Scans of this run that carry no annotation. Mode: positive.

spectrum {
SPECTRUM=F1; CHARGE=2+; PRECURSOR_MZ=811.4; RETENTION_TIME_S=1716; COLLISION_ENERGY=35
m/z	Relative intensity [%]
666.1	13
667.0	5
679.8	16
680.5	47
722.3	5
723.0	15
727.8	5
736.3	22
737.0	100
738.0	3
788.5	23
793.6	10
801.9	3
994.5	4
995.5	4
1065.6	6
1066.5	7
1164.5	10
1165.5	19
1166.6	4
1221.6	5
1222.6	8
}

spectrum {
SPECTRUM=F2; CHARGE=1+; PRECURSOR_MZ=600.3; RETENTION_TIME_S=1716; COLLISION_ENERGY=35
m/z	Relative intensity [%]
350.3	3
368.3	4
453.2	100
582.2	2
}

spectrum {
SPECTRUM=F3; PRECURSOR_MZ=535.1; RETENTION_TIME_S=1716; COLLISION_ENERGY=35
m/z	Relative intensity [%]
345.1	28
359.1	100
}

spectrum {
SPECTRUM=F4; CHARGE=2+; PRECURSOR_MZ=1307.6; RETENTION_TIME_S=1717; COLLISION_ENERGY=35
m/z	Relative intensity [%]
1167.4	100
1401.9	93
1439.5	42
1443.8	23
1449.9	35
1986.0	8
}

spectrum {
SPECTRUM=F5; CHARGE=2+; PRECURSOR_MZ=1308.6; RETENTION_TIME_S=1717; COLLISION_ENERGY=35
m/z	Relative intensity [%]
434.5	4
962.9	9
1232.4	4
1448.4	100
1530.3	14
1534.0	30
1542.8	11
1735.0	48
1809.9	13
}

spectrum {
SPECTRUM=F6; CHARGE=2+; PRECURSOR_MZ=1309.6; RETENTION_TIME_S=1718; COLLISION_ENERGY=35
m/z	Relative intensity [%]
562.8	3
612.6	6
748.7	10
1085.0	52
1248.1	3
1457.0	29
1466.7	100
1720.2	11
1773.2	19
1905.1	43
}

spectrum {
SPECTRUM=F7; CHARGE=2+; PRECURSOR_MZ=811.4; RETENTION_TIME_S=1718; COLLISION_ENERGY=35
m/z	Relative intensity [%]
308.2	4
555.2	2
665.9	5
666.6	13
680.2	57
681.0	13
723.0	15
727.7	4
728.5	3
736.7	100
737.5	38
788.5	24
793.7	10
995.5	4
1065.4	4
1066.4	9
1164.5	10
1165.4	21
1166.5	6
1221.6	3
1222.6	11
1223.6	3
}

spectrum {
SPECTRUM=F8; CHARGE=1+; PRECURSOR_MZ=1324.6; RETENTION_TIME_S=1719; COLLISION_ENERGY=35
m/z	Relative intensity [%]
776.5	21
949.7	28
1191.9	23
1225.4	12
1226.0	100
1307.3	10
}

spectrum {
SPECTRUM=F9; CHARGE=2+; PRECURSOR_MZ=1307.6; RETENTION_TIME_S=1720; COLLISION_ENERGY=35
m/z	Relative intensity [%]
730.1	22
805.3	24
1563.3	56
1619.6	100
1968.3	13
}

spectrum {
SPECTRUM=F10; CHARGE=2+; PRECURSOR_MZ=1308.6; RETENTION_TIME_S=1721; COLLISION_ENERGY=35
m/z	Relative intensity [%]
648.3	7
849.1	26
946.4	14
1049.5	7
1244.0	12
1336.7	26
1401.5	43
1512.7	82
1514.6	12
1526.3	100
1595.9	7
1596.6	6
1604.9	67
1614.5	66
1734.5	19
1936.4	13
}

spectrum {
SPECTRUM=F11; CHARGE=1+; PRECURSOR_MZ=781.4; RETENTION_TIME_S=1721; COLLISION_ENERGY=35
m/z	Relative intensity [%]
311.4	26
455.1	9
533.5	22
542.2	32
565.9	51
585.0	14
586.8	15
609.2	12
618.4	100
673.2	34
698.8	42
716.4	30
746.2	19
763.6	21
}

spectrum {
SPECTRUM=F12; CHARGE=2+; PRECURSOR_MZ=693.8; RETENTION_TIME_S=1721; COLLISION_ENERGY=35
m/z	Relative intensity [%]
341.1	34
443.5	32
476.4	33
508.3	47
554.0	47
605.4	76
651.7	30
661.1	62
661.9	30
664.4	85
675.0	91
676.0	56
680.0	32
754.8	60
772.5	87
779.7	54
796.2	82
814.1	93
851.5	46
861.2	33
933.6	36
939.1	100
}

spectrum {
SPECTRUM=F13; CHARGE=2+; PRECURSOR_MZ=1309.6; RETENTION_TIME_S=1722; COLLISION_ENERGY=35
m/z	Relative intensity [%]
646.1	3
647.8	2
693.5	6
764.4	42
844.5	8
859.4	6
884.2	2
903.6	11
1275.6	5
1283.0	21
1439.1	24
1439.9	3
1482.2	100
1501.2	5
1920.1	41
}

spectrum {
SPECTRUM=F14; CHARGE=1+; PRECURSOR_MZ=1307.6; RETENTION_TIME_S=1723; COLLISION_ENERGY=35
m/z	Relative intensity [%]
448.4	100
}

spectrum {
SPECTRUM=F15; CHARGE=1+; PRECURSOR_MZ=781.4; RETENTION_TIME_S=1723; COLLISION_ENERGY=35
m/z	Relative intensity [%]
440.5	100
465.4	35
469.4	48
567.4	9
635.4	25
667.3	49
727.0	26
737.2	18
743.4	46
749.4	24
763.2	18
764.6	47
}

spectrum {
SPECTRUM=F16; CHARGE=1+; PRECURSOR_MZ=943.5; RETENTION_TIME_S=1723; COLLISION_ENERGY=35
m/z	Relative intensity [%]
653.1	20
790.1	30
809.5	100
845.6	38
893.6	18
904.6	9
925.5	13
}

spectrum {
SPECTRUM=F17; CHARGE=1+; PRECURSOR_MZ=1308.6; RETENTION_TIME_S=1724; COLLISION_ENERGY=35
m/z	Relative intensity [%]
712.1	100
982.3	83
}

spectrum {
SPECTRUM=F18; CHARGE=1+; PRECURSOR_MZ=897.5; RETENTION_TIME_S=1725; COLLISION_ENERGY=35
m/z	Relative intensity [%]
450.6	60
650.5	66
834.9	100
879.2	72
}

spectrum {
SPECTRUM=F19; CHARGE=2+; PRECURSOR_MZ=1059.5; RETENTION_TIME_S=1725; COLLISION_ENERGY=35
m/z	Relative intensity [%]
471.5	16
667.8	12
686.5	14
706.0	49
721.4	40
904.9	39
913.4	39
1026.2	19
1029.5	100
1042.5	73
1087.1	26
1165.9	14
1176.7	51
1196.0	68
1221.3	64
1256.2	19
1297.7	48
1355.7	25
1391.1	20
1427.1	40
1575.2	34
1767.5	60
}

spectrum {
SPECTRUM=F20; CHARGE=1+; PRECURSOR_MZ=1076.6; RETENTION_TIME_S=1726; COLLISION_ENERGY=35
m/z	Relative intensity [%]
690.3	46
834.5	7
839.2	12
860.8	100
914.5	12
}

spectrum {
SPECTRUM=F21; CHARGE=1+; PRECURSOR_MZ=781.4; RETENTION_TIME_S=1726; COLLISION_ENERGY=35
m/z	Relative intensity [%]
255.3	20
555.6	13
601.2	13
605.1	65
618.9	8
639.3	28
707.8	17
749.2	17
759.1	29
760.1	100
763.0	13
764.5	51
}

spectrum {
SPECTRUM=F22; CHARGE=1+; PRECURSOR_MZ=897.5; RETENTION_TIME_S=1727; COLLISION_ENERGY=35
m/z	Relative intensity [%]
302.8	51
361.6	32
454.5	90
592.7	30
688.9	57
717.9	100
733.4	40
740.3	56
809.6	20
838.5	57
859.5	53
869.5	16
878.1	40
879.9	16
}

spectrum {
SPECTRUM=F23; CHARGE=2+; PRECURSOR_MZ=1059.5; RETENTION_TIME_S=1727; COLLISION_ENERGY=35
m/z	Relative intensity [%]
335.2	42
690.5	45
708.8	36
727.2	79
779.1	35
853.1	28
873.8	46
884.0	36
887.0	32
1023.3	100
1036.5	67
1149.3	57
1157.5	34
1162.4	52
1182.3	34
1190.2	67
1201.1	64
1220.8	76
1256.0	69
1293.4	38
1321.3	37
1722.1	36
}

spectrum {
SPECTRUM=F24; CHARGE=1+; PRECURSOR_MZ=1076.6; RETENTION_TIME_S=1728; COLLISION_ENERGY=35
m/z	Relative intensity [%]
734.9	13
907.2	100
921.6	20
931.6	12
}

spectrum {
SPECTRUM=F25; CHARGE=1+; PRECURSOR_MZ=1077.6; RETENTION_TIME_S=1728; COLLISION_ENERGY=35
m/z	Relative intensity [%]
675.4	5
786.4	11
915.4	7
932.2	11
989.5	29
1020.3	68
1046.0	38
1053.6	100
}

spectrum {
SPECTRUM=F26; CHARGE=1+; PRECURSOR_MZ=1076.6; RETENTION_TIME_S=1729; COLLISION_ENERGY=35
m/z	Relative intensity [%]
345.3	32
569.2	71
665.2	43
781.3	32
838.3	43
889.5	14
891.4	18
978.4	28
1048.7	100
1058.6	61
}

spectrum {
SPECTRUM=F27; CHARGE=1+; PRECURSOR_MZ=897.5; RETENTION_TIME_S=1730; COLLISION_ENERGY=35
m/z	Relative intensity [%]
316.2	28
326.2	9
375.9	21
406.7	17
514.2	6
570.5	9
603.3	33
608.1	13
664.8	35
718.6	79
750.0	11
758.3	59
783.5	28
787.3	28
799.8	20
868.1	69
875.5	85
877.1	41
881.9	100
}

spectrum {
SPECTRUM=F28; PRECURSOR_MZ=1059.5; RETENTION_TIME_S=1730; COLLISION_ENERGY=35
m/z	Relative intensity [%]
419.0	8
529.4	5
623.7	14
677.5	5
697.8	25
727.4	28
748.3	28
773.2	5
833.7	11
835.9	30
881.1	2
887.3	15
926.9	100
928.8	31
957.9	58
965.7	8
}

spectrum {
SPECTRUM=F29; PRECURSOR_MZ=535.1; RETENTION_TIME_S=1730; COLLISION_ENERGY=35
m/z	Relative intensity [%]
345.1	2
359.1	100
}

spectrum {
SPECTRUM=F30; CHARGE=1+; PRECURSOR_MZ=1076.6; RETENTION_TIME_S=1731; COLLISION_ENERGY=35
m/z	Relative intensity [%]
588.4	28
734.5	5
797.9	16
857.6	10
882.1	30
914.2	32
929.6	5
1015.6	6
1043.4	100
}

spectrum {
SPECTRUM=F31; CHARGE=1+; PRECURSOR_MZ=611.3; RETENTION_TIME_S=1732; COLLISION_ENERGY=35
m/z	Relative intensity [%]
195.2	14
196.2	9
236.2	5
237.2	6
365.2	5
366.2	10
367.3	12
368.2	5
369.2	8
370.3	9
397.2	33
398.2	75
399.3	100
436.3	6
437.2	14
438.3	14
448.2	19
449.2	78
450.2	96
579.1	53
593.1	8
594.3	8
}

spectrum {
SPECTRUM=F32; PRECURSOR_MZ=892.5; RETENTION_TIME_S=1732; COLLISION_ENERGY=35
m/z	Relative intensity [%]
360.0	7
635.3	7
748.0	27
752.6	8
760.3	8
826.7	10
837.9	18
847.3	10
848.0	7
849.1	31
854.6	38
856.7	45
857.9	20
859.4	7
860.4	8
861.9	7
866.6	21
868.9	63
870.9	100
872.6	8
877.7	8
880.9	12
}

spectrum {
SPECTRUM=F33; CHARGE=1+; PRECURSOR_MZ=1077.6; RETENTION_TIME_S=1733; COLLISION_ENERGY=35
m/z	Relative intensity [%]
559.3	20
662.6	15
695.5	18
858.2	17
896.5	9
948.5	27
972.2	7
1031.0	100
1042.0	39
1050.9	74
1056.0	42
}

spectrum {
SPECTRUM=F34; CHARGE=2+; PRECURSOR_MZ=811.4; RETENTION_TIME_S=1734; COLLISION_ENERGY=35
m/z	Relative intensity [%]
308.2	3
666.2	7
666.9	5
679.8	8
680.5	48
722.9	14
727.8	4
728.6	5
736.9	100
737.9	4
788.5	21
793.3	4
794.0	7
1065.5	2
1066.5	5
1067.6	2
1164.6	6
1165.5	14
1166.5	8
1221.6	4
1222.5	7
1223.7	3
}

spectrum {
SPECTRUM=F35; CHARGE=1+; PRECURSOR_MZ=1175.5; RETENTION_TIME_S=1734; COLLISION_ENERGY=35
m/z	Relative intensity [%]
580.1	54
846.5	7
897.5	18
1081.6	93
1093.9	100
1156.6	11
}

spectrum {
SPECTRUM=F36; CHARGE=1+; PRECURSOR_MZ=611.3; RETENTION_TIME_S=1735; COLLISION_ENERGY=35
m/z	Relative intensity [%]
195.2	14
196.2	9
236.2	6
365.1	7
366.2	12
367.2	12
368.3	5
369.3	7
370.3	5
397.2	35
398.2	70
399.2	85
436.2	5
437.2	9
438.2	10
448.2	22
449.2	83
450.3	100
578.3	7
579.2	47
593.3	5
594.2	7
}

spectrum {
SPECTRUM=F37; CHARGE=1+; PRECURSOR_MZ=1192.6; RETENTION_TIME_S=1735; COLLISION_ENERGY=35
m/z	Relative intensity [%]
628.3	27
775.6	26
786.1	25
964.9	29
966.8	26
1055.4	23
1125.3	100
1171.5	12
}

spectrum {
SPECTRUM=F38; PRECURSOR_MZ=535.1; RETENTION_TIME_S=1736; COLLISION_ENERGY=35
m/z	Relative intensity [%]
345.2	1
359.1	100
}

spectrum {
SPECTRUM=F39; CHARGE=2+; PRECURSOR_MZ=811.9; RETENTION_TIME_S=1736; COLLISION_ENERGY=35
m/z	Relative intensity [%]
666.2	7
667.0	8
680.5	57
681.4	10
723.2	14
724.1	5
728.1	5
728.9	5
736.7	43
737.5	100
788.9	22
793.7	8
794.7	6
995.5	3
996.5	4
1066.6	5
1067.4	7
1164.4	6
1165.5	13
1166.5	15
1222.6	5
1223.6	6
}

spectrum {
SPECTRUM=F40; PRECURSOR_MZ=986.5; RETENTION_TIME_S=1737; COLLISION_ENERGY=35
m/z	Relative intensity [%]
407.3	72
425.5	15
435.2	40
453.6	53
562.7	14
667.2	5
743.4	19
758.7	20
760.9	57
780.4	24
789.2	15
807.3	39
822.5	60
830.5	76
839.3	49
863.9	100
901.8	46
956.9	22
968.8	13
}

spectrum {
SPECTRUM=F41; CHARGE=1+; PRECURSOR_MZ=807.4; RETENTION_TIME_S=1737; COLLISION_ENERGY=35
m/z	Relative intensity [%]
370.3	18
378.7	32
395.4	16
437.3	21
441.2	14
453.3	20
497.1	14
626.1	32
627.8	26
632.5	54
645.2	67
657.1	42
669.4	12
675.4	100
695.0	17
711.1	31
739.0	21
757.0	26
771.3	65
775.2	45
780.6	30
789.6	15
}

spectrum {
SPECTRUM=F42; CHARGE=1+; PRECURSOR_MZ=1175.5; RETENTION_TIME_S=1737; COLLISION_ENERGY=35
m/z	Relative intensity [%]
1064.5	54
1081.5	100
1121.4	7
1134.0	13
1139.3	59
}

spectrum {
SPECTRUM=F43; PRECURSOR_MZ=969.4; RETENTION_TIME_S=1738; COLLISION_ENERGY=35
m/z	Relative intensity [%]
676.5	100
811.6	77
855.6	48
860.7	29
922.9	50
}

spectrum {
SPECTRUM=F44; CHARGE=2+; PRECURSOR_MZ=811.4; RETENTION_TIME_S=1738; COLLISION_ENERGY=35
m/z	Relative intensity [%]
308.3	2
666.2	12
666.9	6
680.3	48
681.5	2
722.8	8
723.5	3
728.1	4
736.9	100
788.2	13
788.9	6
793.6	9
802.0	3
995.5	3
1065.4	5
1066.5	6
1164.5	7
1165.5	15
1166.6	6
1221.6	3
1222.5	7
1223.7	3
}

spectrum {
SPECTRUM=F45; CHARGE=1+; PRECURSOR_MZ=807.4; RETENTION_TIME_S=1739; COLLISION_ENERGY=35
m/z	Relative intensity [%]
309.6	14
437.3	67
440.3	12
453.3	16
584.9	52
594.3	13
607.7	13
613.1	15
625.2	33
627.2	34
631.3	25
641.5	15
644.8	100
673.3	19
674.7	57
699.3	16
722.7	99
733.3	8
757.6	16
764.7	12
774.3	19
775.5	37
}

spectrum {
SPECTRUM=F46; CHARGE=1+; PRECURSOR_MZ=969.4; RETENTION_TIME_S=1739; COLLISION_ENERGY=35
m/z	Relative intensity [%]
457.5	17
645.0	68
817.1	11
839.6	40
855.4	20
886.4	27
897.9	7
908.5	19
922.3	100
941.2	14
942.0	6
951.7	46
}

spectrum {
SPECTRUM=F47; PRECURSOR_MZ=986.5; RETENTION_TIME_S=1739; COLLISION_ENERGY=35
m/z	Relative intensity [%]
379.5	51
407.2	85
407.9	17
425.1	100
435.4	42
453.0	73
481.0	16
562.7	32
579.2	80
587.6	75
639.7	11
655.9	21
761.4	59
770.7	68
829.5	87
831.0	20
945.0	38
950.1	45
953.5	40
958.2	85
969.3	94
}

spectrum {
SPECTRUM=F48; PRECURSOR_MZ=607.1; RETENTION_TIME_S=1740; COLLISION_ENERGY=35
m/z	Relative intensity [%]
344.1	2
359.1	100
363.3	2
395.2	27
}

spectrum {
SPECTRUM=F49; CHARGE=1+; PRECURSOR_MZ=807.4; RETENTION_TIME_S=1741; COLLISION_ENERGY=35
m/z	Relative intensity [%]
372.2	25
391.1	17
396.4	30
407.1	42
435.0	22
448.1	15
464.4	26
477.3	32
485.1	15
592.7	49
603.5	46
631.1	33
645.0	37
673.1	42
710.2	12
761.5	20
762.9	17
775.3	100
784.4	39
789.6	52
}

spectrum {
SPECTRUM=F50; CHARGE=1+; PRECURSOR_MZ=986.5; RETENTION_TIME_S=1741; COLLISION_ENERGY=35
m/z	Relative intensity [%]
395.7	7
407.3	24
425.2	85
435.4	40
453.0	7
464.4	6
641.2	10
667.3	11
687.2	25
694.4	33
743.1	51
793.6	73
810.2	31
822.4	7
969.4	100
}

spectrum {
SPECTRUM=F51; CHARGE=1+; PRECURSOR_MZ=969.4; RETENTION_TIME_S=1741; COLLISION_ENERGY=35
m/z	Relative intensity [%]
337.2	94
800.2	100
873.0	51
883.5	95
940.1	76
}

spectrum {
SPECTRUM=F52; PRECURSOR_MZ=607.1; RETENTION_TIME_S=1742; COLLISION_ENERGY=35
m/z	Relative intensity [%]
344.1	2
359.1	100
363.2	2
395.2	25
}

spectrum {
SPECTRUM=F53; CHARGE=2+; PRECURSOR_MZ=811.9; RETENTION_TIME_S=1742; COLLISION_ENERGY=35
m/z	Relative intensity [%]
666.2	10
667.0	12
680.2	29
681.0	38
722.7	4
723.5	13
728.2	4
728.9	3
736.6	33
737.5	100
789.0	22
793.8	7
794.5	6
802.6	4
1066.5	5
1067.6	3
1164.5	6
1165.6	11
1166.6	15
1167.6	5
1222.6	5
1223.5	6
}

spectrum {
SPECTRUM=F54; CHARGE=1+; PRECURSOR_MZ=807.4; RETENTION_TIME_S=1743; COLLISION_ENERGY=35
m/z	Relative intensity [%]
407.5	21
417.4	23
434.6	49
436.8	21
453.4	100
469.0	29
477.5	21
605.4	27
607.3	27
614.0	46
627.2	43
631.0	55
644.9	31
669.3	42
713.1	52
715.7	21
731.6	68
743.1	61
761.2	33
763.4	54
779.2	90
782.5	20
}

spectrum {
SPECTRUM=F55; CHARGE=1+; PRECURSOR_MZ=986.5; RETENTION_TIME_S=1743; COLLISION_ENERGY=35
m/z	Relative intensity [%]
407.4	92
471.4	46
580.3	19
641.4	17
644.8	26
648.1	18
685.2	34
686.1	54
694.5	69
779.3	92
786.2	28
789.4	67
886.2	38
941.4	22
963.9	100
969.6	40
}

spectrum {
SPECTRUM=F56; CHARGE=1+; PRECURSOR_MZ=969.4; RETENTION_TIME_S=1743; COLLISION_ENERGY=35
m/z	Relative intensity [%]
539.2	57
611.4	100
705.0	37
742.3	97
844.7	24
919.3	45
951.4	93
}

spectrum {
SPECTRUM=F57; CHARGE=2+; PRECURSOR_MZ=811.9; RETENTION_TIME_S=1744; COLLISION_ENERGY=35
m/z	Relative intensity [%]
308.1	4
666.1	8
666.8	8
680.2	32
680.9	49
723.3	17
728.5	6
736.8	54
737.5	100
738.4	3
788.8	16
789.5	9
794.0	12
795.0	4
1066.5	5
1067.6	5
1164.5	6
1165.5	12
1166.5	19
1167.5	4
1222.5	6
1223.6	9
}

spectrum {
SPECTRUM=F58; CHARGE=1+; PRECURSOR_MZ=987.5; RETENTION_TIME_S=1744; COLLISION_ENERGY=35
m/z	Relative intensity [%]
314.3	39
353.1	28
398.4	39
407.1	47
425.3	35
454.4	27
465.6	37
581.2	33
623.9	19
629.1	18
707.2	100
738.9	22
744.2	48
757.1	82
777.6	22
836.5	36
969.4	36
}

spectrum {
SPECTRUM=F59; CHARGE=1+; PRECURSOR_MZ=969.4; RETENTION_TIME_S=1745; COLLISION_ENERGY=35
m/z	Relative intensity [%]
421.3	41
598.3	68
619.0	100
673.1	34
675.3	18
733.2	93
777.1	41
846.7	19
862.3	16
907.1	70
937.3	10
}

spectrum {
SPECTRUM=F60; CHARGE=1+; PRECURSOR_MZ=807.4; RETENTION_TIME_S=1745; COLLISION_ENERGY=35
m/z	Relative intensity [%]
231.3	20
278.1	26
283.2	18
298.2	17
431.2	36
492.3	16
541.1	65
567.2	19
575.4	28
631.4	27
673.1	15
691.4	22
730.2	20
731.3	24
732.8	51
753.4	41
775.2	16
779.2	32
789.0	45
789.7	28
791.6	87
793.1	100
}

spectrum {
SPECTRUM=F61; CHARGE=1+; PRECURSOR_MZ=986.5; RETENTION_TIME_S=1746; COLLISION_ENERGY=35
m/z	Relative intensity [%]
407.1	48
435.3	53
453.7	19
589.4	91
680.3	10
731.1	17
745.6	51
766.4	13
771.3	24
810.2	14
829.9	100
833.6	61
918.9	56
956.5	56
}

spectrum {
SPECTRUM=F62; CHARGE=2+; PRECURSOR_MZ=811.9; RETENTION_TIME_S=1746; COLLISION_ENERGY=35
m/z	Relative intensity [%]
456.3	4
666.6	19
680.2	30
680.9	57
723.3	19
728.3	5
736.8	47
737.5	100
738.4	5
788.8	26
789.5	8
794.0	15
802.7	4
995.5	4
1065.3	3
1066.4	6
1067.5	4
1164.6	10
1165.5	13
1166.5	17
1222.7	8
1223.7	6
}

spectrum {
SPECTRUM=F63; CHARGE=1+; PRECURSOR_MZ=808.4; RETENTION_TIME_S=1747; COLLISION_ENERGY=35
m/z	Relative intensity [%]
440.3	9
492.3	12
553.5	13
575.4	8
576.3	11
592.8	10
675.1	8
680.4	10
681.2	14
685.7	43
694.9	14
697.1	10
742.0	36
757.4	10
759.9	100
760.7	8
763.3	12
764.3	10
780.4	66
788.8	9
790.4	35
791.4	10
}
